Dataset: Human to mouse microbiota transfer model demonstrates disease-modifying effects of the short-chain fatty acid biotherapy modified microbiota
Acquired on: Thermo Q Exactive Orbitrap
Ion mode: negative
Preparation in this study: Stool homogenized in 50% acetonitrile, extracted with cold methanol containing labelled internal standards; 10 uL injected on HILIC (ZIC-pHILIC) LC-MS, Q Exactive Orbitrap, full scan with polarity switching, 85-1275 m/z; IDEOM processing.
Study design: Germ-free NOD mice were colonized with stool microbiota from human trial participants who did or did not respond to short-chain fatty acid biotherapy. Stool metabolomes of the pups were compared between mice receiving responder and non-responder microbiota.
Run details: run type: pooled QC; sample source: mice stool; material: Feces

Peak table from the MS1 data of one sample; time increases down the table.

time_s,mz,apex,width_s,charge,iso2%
554,191.002,1.2e6,14,-,-
554,157.062,3.5e5,17,-,-
554,371.098,3.4e5,54,-,-
554,809.395,3.0e5,18,-,-
554,374.157,2.9e5,25,-,-
554,341.148,2.9e5,5,-,-
554,399.142,2.6e5,19,-,-
555,114.056,1.1e6,21,-,-
555,267.098,5.5e5,17,-,-
555,404.696,4.4e5,24,-,-
555,413.159,3.2e5,29,-,-
556,191.056,1.7e6,27,-,-
556,537.125,1.5e6,16,-,-
556,179.035,1.4e6,18,-,-
556,236.104,1.1e6,16,-,-
556,138.056,8.4e5,18,-,-
556,307.050,8.4e5,16,-,-
556,174.056,6.4e5,14,-,-
556,530.129,4.6e5,22,-,-
556,167.002,4.4e5,14,-,-
556,112.040,4.3e5,37,-,-
556,455.140,4.2e5,16,-,-
556,369.050,3.5e5,14,-,-
556,283.082,2.8e5,21,-,-
557,172.045,2.0e6,15,2,-
557,222.974,8.0e5,11,-,-
557,239.103,5.2e5,21,-,-
557,269.462,2.8e5,21,-,-
558,235.071,6.1e5,18,-,-
558,332.098,4.0e5,18,-,-
559,134.047,1.7e6,15,-,-
559,238.083,1.5e6,19,-,-
559,210.041,7.2e5,17,-,-
559,377.156,5.3e5,56,-,-
559,390.050,4.9e5,13,-,-
559,267.135,3.8e5,25,-,-
559,228.051,3.6e5,20,-,-
559,306.120,3.2e5,18,-,-
559,356.099,2.8e5,35,-,-
560,182.046,2.2e6,16,-,-
560,184.061,1.6e6,19,-,-
560,223.064,8.9e5,26,-,-
560,282.110,8.6e5,66,-,-
560,335.061,6.2e5,12,-,-
560,195.077,6.1e5,27,-,-
560,191.083,4.4e5,20,-,-
560,305.161,4.4e5,117,-,-
560,248.057,4.2e5,20,-,-
560,282.061,3.3e5,28,-,-
560,349.140,2.7e5,6,-,-
560,129.056,2.7e5,21,-,-
561,268.094,7.2e5,41,-,-
561,293.144,3.4e5,25,-,-
561,123.056,3.4e5,31,-,-
561,159.077,3.1e5,19,-,-
561,163.051,3.1e5,12,-,-
561,345.131,2.9e5,29,-,-
561,273.098,2.6e5,15,-,-
561,150.056,8.9e5,30,-,-
561,371.218,8.5e5,73,-,-
561,407.157,3.4e5,18,-,-
561,123.032,2.7e5,15,-,-
562,331.119,4.3e5,25,-,-
563,276.074,2.8e6,17,1,-
563,292.140,2.2e6,28,-,-
563,116.072,6.1e5,23,-,-
563,371.076,5.3e5,8,-,-
563,430.066,3.2e5,13,-,-
563,179.055,2.7e5,5,-,-
564,332.078,1.6e6,18,1,-
564,273.062,1.3e6,25,-,-
564,121.058,1.1e6,16,-,-
564,223.109,1.1e6,18,-,-
564,399.082,1.0e6,16,-,-
564,432.123,7.0e5,23,-,-
564,387.141,5.6e5,71,-,-
564,225.040,5.5e5,15,-,-
564,341.134,5.2e5,29,-,-
564,370.114,5.1e5,27,-,-
564,338.089,3.3e5,78,-,-
564,316.035,3.0e5,9,-,-
564,289.166,2.7e5,22,-,-
565,212.056,2.3e6,23,-,-
565,213.088,9.3e5,21,-,-
565,283.047,3.1e5,12,-,-
565,290.097,2.8e5,10,-,-
566,204.051,1.5e6,23,-,-
566,121.029,1.1e6,15,-,-
566,173.093,4.6e5,32,-,-
566,103.040,3.3e5,40,-,-
566,378.120,2.8e5,28,-,-
566,90.971,2.7e5,19,-,-
567,201.051,7.3e5,19,-,-
567,399.584,4.1e5,25,-,-
567,374.157,3.0e5,8,-,-
568,126.020,1.7e6,18,-,-
568,213.052,1.3e6,20,-,-
568,267.048,7.9e5,20,-,-
568,153.038,5.2e5,14,-,-
568,359.098,4.6e5,36,-,-
